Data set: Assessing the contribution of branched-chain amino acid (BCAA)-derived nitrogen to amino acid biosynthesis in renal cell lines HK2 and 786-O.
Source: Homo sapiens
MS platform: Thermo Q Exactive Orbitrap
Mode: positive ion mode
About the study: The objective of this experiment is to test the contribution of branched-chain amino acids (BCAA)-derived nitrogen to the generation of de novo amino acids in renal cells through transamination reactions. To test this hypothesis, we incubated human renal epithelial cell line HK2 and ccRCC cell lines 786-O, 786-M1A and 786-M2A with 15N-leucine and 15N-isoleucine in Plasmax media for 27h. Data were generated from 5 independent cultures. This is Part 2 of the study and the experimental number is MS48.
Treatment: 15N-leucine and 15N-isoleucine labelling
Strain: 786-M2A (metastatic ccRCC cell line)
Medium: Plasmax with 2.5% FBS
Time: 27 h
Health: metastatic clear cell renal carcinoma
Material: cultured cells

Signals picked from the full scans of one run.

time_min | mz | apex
15.83 | 150.026 | 8.3e4
15.85 | 165.067 | 1.0e5
15.85 | 218.109 | 1.0e5
15.87 | 88.075 | 9.3e5
15.87 | 141.050 | 2.2e5
15.90 | 143.010 | 1.0e5
15.92 | 241.154 | 9.2e5
15.92 | 220.177 | 1.2e5
15.92 | 177.112 | 8.4e4
15.94 | 706.934 | 1.0e5
15.96 | 157.028 | 2.4e5
16.03 | 123.040 | 8.9e5
16.03 | 217.106 | 7.2e5
16.03 | 177.054 | 3.2e5
16.03 | 253.179 | 2.7e5
16.03 | 112.120 | 2.2e5
16.03 | 158.081 | 1.6e5
16.03 | 173.080 | 1.2e5
16.03 | 344.226 | 1.1e5
16.03 | 236.896 | 1.0e5
16.03 | 183.101 | 9.9e4
16.07 | 234.133 | 2.3e5
16.07 | 617.946 | 9.3e4
16.09 | 160.096 | 1.1e5
16.11 | 90.104 | 3.0e5
16.11 | 219.189 | 2.1e5
16.13 | 98.984 | 8.6e5
16.13 | 188.091 | 9.0e4
16.15 | 709.931 | 2.1e5
16.18 | 619.068 | 1.4e5
16.20 | 220.181 | 2.2e5
16.22 | 98.984 | 9.3e5
16.22 | 252.996 | 7.8e5
16.22 | 237.910 | 1.1e5
16.22 | 223.049 | 1.0e5
16.24 | 170.117 | 1.8e5
16.24 | 152.128 | 1.3e5
16.26 | 154.086 | 1.1e5
16.26 | 622.064 | 9.9e4
16.28 | 180.044 | 8.1e5
16.30 | 706.079 | 1.3e5
16.30 | 621.442 | 1.2e5
16.30 | 236.148 | 9.7e4
16.30 | 244.153 | 8.5e4
16.32 | 190.049 | 1.6e5
16.32 | 124.041 | 1.3e5
16.35 | 710.360 | 1.7e5
16.35 | 706.790 | 1.4e5
16.37 | 98.984 | 8.3e5
16.37 | 372.064 | 1.7e5
16.41 | 329.024 | 8.5e4
16.43 | 170.096 | 1.1e5
16.43 | 709.788 | 1.0e5
16.45 | 332.998 | 4.2e5
16.45 | 212.086 | 1.3e5
16.45 | 538.161 | 1.2e5
16.45 | 245.149 | 9.0e4
16.48 | 711.213 | 9.5e4
16.50 | 706.934 | 9.5e4
16.50 | 463.145 | 8.4e4
16.52 | 197.153 | 8.7e4
16.56 | 174.991 | 2.6e5
16.56 | 139.050 | 1.5e5
16.56 | 326.850 | 8.4e4
16.58 | 199.179 | 9.7e4
16.58 | 304.265 | 9.1e4
16.60 | 128.107 | 1.1e5
16.60 | 327.027 | 8.8e4
16.60 | 174.112 | 8.7e4
16.67 | 710.645 | 1.6e5
16.67 | 158.165 | 1.4e5
16.69 | 236.112 | 2.7e5
16.71 | 147.168 | 2.4e5
16.71 | 212.126 | 1.1e5
16.71 | 617.946 | 9.7e4
16.73 | 159.065 | 1.4e5
16.75 | 254.993 | 1.4e5
16.77 | 100.112 | 1.1e6
16.80 | 127.111 | 1.0e5
16.84 | 203.222 | 2.1e5
16.84 | 167.012 | 8.5e4
16.86 | 166.064 | 1.3e5
16.88 | 346.030 | 4.1e5
16.88 | 711.215 | 9.4e4
16.90 | 98.984 | 8.6e5
16.90 | 344.033 | 4.4e5
16.90 | 332.278 | 1.6e5
16.90 | 158.096 | 1.2e5
16.90 | 143.106 | 1.1e5
16.92 | 117.091 | 1.1e5
16.92 | 338.265 | 8.3e4
16.95 | 618.444 | 1.1e5
16.95 | 304.229 | 8.6e4
16.99 | 182.023 | 4.2e5
16.99 | 706.934 | 1.4e5
16.99 | 187.998 | 9.7e4
16.99 | 304.265 | 8.7e4
16.99 | 388.252 | 8.4e4
17.01 | 374.061 | 1.5e5
17.01 | 109.101 | 1.3e5
17.08 | 332.004 | 3.9e5
17.08 | 116.001 | 1.3e5
17.10 | 707.077 | 1.2e5
17.10 | 155.106 | 1.1e5
17.10 | 261.241 | 9.9e4
17.10 | 709.932 | 9.7e4
17.10 | 326.987 | 8.8e4
17.12 | 188.127 | 1.2e5
17.12 | 254.173 | 8.8e4
17.14 | 98.984 | 9.2e5
17.14 | 143.039 | 3.8e5
17.14 | 140.997 | 1.5e5
17.14 | 300.201 | 1.2e5
17.14 | 166.046 | 1.2e5
17.14 | 202.068 | 9.4e4
17.16 | 181.028 | 9.7e4
17.16 | 139.111 | 8.8e4
17.18 | 618.072 | 1.2e5
17.21 | 325.176 | 1.1e5
17.21 | 119.039 | 1.0e5
17.21 | 327.027 | 8.9e4
17.21 | 617.946 | 8.7e4
17.21 | 710.501 | 8.7e4
17.23 | 130.966 | 1.1e5
17.23 | 289.226 | 8.3e4
17.25 | 250.050 | 1.1e6
17.25 | 232.040 | 1.6e5
17.25 | 707.220 | 1.0e5
17.27 | 223.096 | 1.8e5
17.27 | 171.137 | 9.5e4
17.31 | 122.006 | 1.1e5
17.31 | 228.006 | 1.1e5
17.31 | 275.102 | 9.8e4
17.31 | 301.140 | 9.8e4
17.33 | 137.983 | 5.7e5
17.33 | 316.187 | 2.0e5
17.35 | 256.058 | 5.0e5
17.35 | 96.957 | 3.4e5
17.35 | 296.050 | 2.3e5
17.35 | 208.001 | 1.6e5
17.35 | 177.976 | 1.2e5
17.35 | 201.109 | 1.1e5
17.35 | 154.946 | 1.0e5
17.35 | 259.150 | 9.4e4
17.35 | 261.130 | 8.7e4
17.38 | 136.949 | 7.3e5
17.38 | 215.124 | 5.7e5
17.38 | 166.974 | 5.3e5
17.38 | 203.955 | 5.2e5
17.38 | 242.913 | 4.7e5
17.38 | 142.948 | 4.4e5
17.38 | 180.963 | 2.7e5
17.38 | 152.948 | 2.7e5
17.38 | 229.140 | 1.6e5
17.38 | 204.922 | 1.3e5
17.38 | 164.136 | 1.3e5
17.38 | 484.894 | 1.2e5
17.38 | 243.119 | 1.0e5
17.38 | 243.947 | 9.2e4
17.38 | 206.914 | 8.3e4
17.40 | 162.928 | 7.7e5
17.40 | 186.911 | 4.5e5
17.40 | 350.229 | 3.7e5
17.40 | 235.080 | 3.5e5
17.40 | 140.971 | 3.3e5
17.40 | 273.166 | 3.2e5
17.40 | 173.078 | 3.0e5
17.40 | 292.907 | 2.6e5
17.40 | 352.874 | 2.0e5
17.40 | 257.135 | 1.6e5
17.40 | 206.943 | 1.3e5
17.40 | 199.093 | 1.3e5
17.40 | 418.845 | 1.3e5
17.42 | 252.024 | 2.8e5
17.42 | 349.195 | 2.6e5
17.42 | 253.058 | 2.6e5
17.42 | 120.972 | 1.5e5
17.42 | 112.112 | 1.5e5
17.44 | 374.856 | 7.6e5
17.44 | 164.929 | 6.4e5
17.44 | 440.827 | 2.5e5
17.44 | 239.088 | 2.5e5
17.46 | 308.884 | 8.8e5
17.46 | 348.988 | 6.8e5
17.46 | 226.904 | 4.9e5
17.46 | 186.943 | 3.7e5
17.46 | 234.881 | 3.5e5
17.46 | 590.853 | 3.2e5
17.46 | 168.923 | 2.5e5
17.46 | 464.842 | 1.0e5
17.46 | 145.980 | 1.0e5
17.48 | 128.912 | 8.9e5
17.48 | 169.949 | 8.8e5
17.48 | 643.836 | 7.9e5
17.48 | 157.083 | 6.5e5
17.48 | 105.042 | 6.3e5
17.48 | 696.817 | 5.8e5
17.48 | 665.817 | 5.7e5
17.48 | 186.956 | 4.9e5
17.48 | 274.921 | 4.3e5
17.48 | 226.936 | 3.8e5
17.48 | 227.124 | 3.7e5
17.48 | 302.904 | 3.5e5
17.48 | 546.792 | 3.5e5
17.48 | 104.008 | 3.4e5
17.48 | 561.827 | 3.3e5
17.48 | 266.896 | 2.7e5
17.48 | 316.920 | 2.6e5
17.48 | 236.932 | 2.6e5
17.48 | 251.943 | 2.5e5
17.48 | 488.840 | 2.3e5
17.48 | 127.969 | 1.2e5
17.48 | 214.028 | 8.8e4
17.50 | 185.114 | 6.3e5
17.50 | 601.844 | 5.6e5
17.50 | 128.964 | 4.5e5
17.50 | 656.800 | 3.4e5
17.50 | 234.933 | 3.3e5
17.50 | 663.845 | 3.2e5
17.50 | 480.820 | 2.9e5
17.50 | 442.873 | 2.3e5
17.50 | 358.879 | 2.3e5
17.50 | 541.818 | 1.9e5
17.50 | 253.961 | 1.9e5
17.50 | 334.863 | 1.7e5
17.50 | 454.841 | 1.5e5
17.50 | 519.836 | 1.2e5
17.50 | 466.854 | 1.1e5
17.50 | 342.895 | 1.1e5
17.50 | 360.895 | 8.9e4
17.52 | 169.979 | 1.1e6
17.52 | 674.836 | 1.1e6
17.52 | 685.826 | 7.8e5
17.52 | 698.763 | 7.6e5
17.52 | 209.972 | 6.9e5
17.52 | 742.754 | 6.4e5
17.52 | 612.835 | 5.0e5
17.52 | 317.915 | 5.0e5
17.52 | 727.818 | 4.6e5
17.52 | 705.836 | 3.9e5
17.52 | 621.853 | 3.6e5
17.52 | 634.817 | 3.4e5
17.52 | 747.827 | 3.1e5
17.52 | 686.329 | 2.7e5
17.52 | 603.818 | 2.6e5
17.52 | 645.808 | 2.5e5
17.52 | 211.951 | 2.4e5
17.52 | 408.868 | 2.0e5
17.52 | 583.809 | 1.2e5
17.52 | 84.963 | 1.1e5
17.52 | 104.992 | 9.7e4
17.54 | 102.974 | 9.5e5
17.54 | 623.827 | 4.5e5
17.54 | 707.808 | 4.2e5
17.54 | 142.966 | 3.9e5
17.54 | 292.920 | 3.5e5
17.54 | 250.948 | 3.0e5
17.54 | 718.800 | 2.2e5
17.54 | 147.997 | 1.8e5
17.54 | 594.803 | 9.8e4
17.54 | 356.912 | 8.4e4
17.57 | 170.950 | 7.4e5
17.57 | 350.986 | 5.6e5
17.57 | 581.836 | 5.2e5
17.57 | 464.855 | 5.1e5
17.57 | 526.829 | 4.8e5
17.57 | 274.897 | 4.4e5
17.57 | 139.017 | 3.8e5
17.57 | 171.098 | 2.9e5
17.57 | 550.835 | 2.3e5
17.57 | 348.877 | 2.1e5
17.57 | 667.790 | 1.9e5
17.57 | 638.795 | 1.0e5
17.57 | 687.799 | 1.0e5
17.59 | 128.961 | 6.0e5
17.59 | 128.935 | 4.5e5
17.59 | 426.867 | 3.8e5
17.59 | 234.956 | 3.3e5
17.59 | 559.854 | 3.2e5
17.59 | 274.864 | 2.2e5
17.59 | 749.799 | 2.2e5
17.59 | 316.905 | 1.1e5
17.61 | 128.992 | 1.0e6
17.61 | 414.848 | 4.4e5
17.61 | 128.972 | 3.5e5
17.61 | 248.930 | 3.4e5
17.61 | 673.804 | 2.5e5
17.61 | 254.932 | 2.2e5
17.61 | 651.822 | 2.2e5
17.61 | 213.145 | 2.1e5
17.61 | 318.879 | 2.0e5
17.63 | 630.782 | 9.0e5
17.63 | 128.993 | 8.2e5
17.63 | 128.943 | 6.7e5
17.63 | 608.774 | 6.7e5
17.63 | 692.782 | 6.0e5
17.63 | 128.914 | 5.5e5
17.63 | 674.745 | 5.3e5
17.63 | 714.764 | 4.3e5
17.63 | 693.813 | 3.1e5
17.63 | 736.745 | 2.9e5
17.63 | 586.783 | 1.8e5
17.63 | 235.016 | 1.8e5
17.65 | 670.801 | 1.1e6
17.65 | 732.801 | 9.9e5
17.65 | 608.800 | 9.8e5
17.65 | 546.802 | 8.2e5
17.65 | 436.839 | 6.6e5
17.65 | 374.866 | 5.8e5
17.65 | 652.764 | 5.6e5
17.65 | 714.736 | 2.1e5
17.65 | 701.801 | 1.7e5
17.67 | 524.819 | 1.1e6
17.67 | 330.875 | 9.8e5
17.67 | 626.837 | 9.0e5
17.67 | 374.891 | 5.5e5
17.67 | 146.931 | 5.1e5
17.67 | 672.799 | 1.3e5
17.67 | 570.783 | 8.4e4
17.70 | 710.819 | 6.8e5
17.70 | 458.873 | 4.5e5
17.70 | 748.774 | 4.0e5
17.70 | 452.814 | 2.4e5
17.70 | 414.819 | 2.2e5
17.70 | 730.738 | 2.1e5
17.70 | 624.748 | 2.1e5
17.70 | 144.879 | 1.8e5
17.70 | 226.910 | 1.7e5
17.70 | 144.916 | 1.4e5
17.70 | 430.821 | 1.3e5
17.70 | 666.792 | 1.1e5
17.72 | 478.792 | 1.1e6
17.72 | 558.829 | 9.2e5
17.72 | 580.811 | 8.5e5
17.72 | 664.792 | 7.7e5
17.72 | 518.811 | 6.8e5
17.72 | 518.785 | 5.5e5
17.72 | 584.756 | 5.4e5
17.72 | 686.774 | 5.3e5
17.72 | 602.792 | 5.2e5
17.72 | 80.953 | 3.7e5
17.72 | 642.810 | 3.6e5
17.72 | 726.792 | 3.5e5
17.72 | 562.774 | 3.4e5
17.72 | 646.756 | 3.2e5
17.72 | 624.774 | 3.1e5
17.72 | 668.737 | 2.6e5
17.72 | 544.855 | 2.4e5
17.72 | 708.755 | 2.2e5
17.72 | 702.748 | 1.6e5
17.72 | 520.809 | 1.0e5
17.74 | 434.829 | 9.9e5
17.74 | 412.847 | 9.0e5
17.74 | 496.829 | 8.5e5
17.74 | 456.811 | 6.6e5
17.74 | 540.793 | 4.1e5
17.74 | 374.826 | 2.9e5
17.74 | 122.945 | 2.1e5
17.74 | 242.877 | 1.5e5
17.74 | 458.809 | 1.5e5
17.74 | 578.747 | 1.3e5
17.74 | 230.907 | 1.2e5
17.74 | 684.711 | 1.1e5
17.76 | 328.865 | 1.1e6
17.76 | 322.831 | 9.8e5
17.76 | 284.875 | 7.2e5
17.76 | 244.883 | 5.2e5
17.76 | 428.795 | 4.2e5
17.76 | 324.859 | 3.9e5
17.76 | 494.766 | 3.1e5
17.76 | 574.802 | 3.0e5
17.76 | 596.784 | 2.9e5
17.76 | 346.849 | 2.5e5
17.76 | 474.847 | 2.2e5
17.76 | 390.829 | 2.0e5
17.76 | 330.863 | 2.0e5
17.76 | 390.865 | 2.0e5
17.76 | 482.854 | 1.9e5
17.76 | 534.785 | 1.8e5
17.76 | 543.858 | 1.5e5
17.76 | 560.828 | 1.5e5
17.76 | 640.747 | 1.3e5
17.76 | 243.119 | 1.2e5
17.76 | 185.953 | 1.2e5
17.76 | 213.109 | 1.2e5
17.76 | 202.885 | 1.2e5
17.76 | 436.827 | 9.8e4
17.78 | 388.802 | 5.7e5
17.78 | 144.933 | 5.3e5
17.78 | 366.821 | 5.0e5
17.78 | 178.873 | 4.4e5
17.78 | 284.837 | 4.0e5
17.78 | 240.885 | 3.1e5
17.78 | 428.820 | 2.9e5
17.78 | 344.839 | 2.8e5
17.78 | 450.803 | 2.7e5
17.78 | 512.803 | 2.4e5
17.78 | 144.907 | 1.8e5
17.78 | 680.766 | 1.8e5
17.78 | 618.766 | 1.7e5
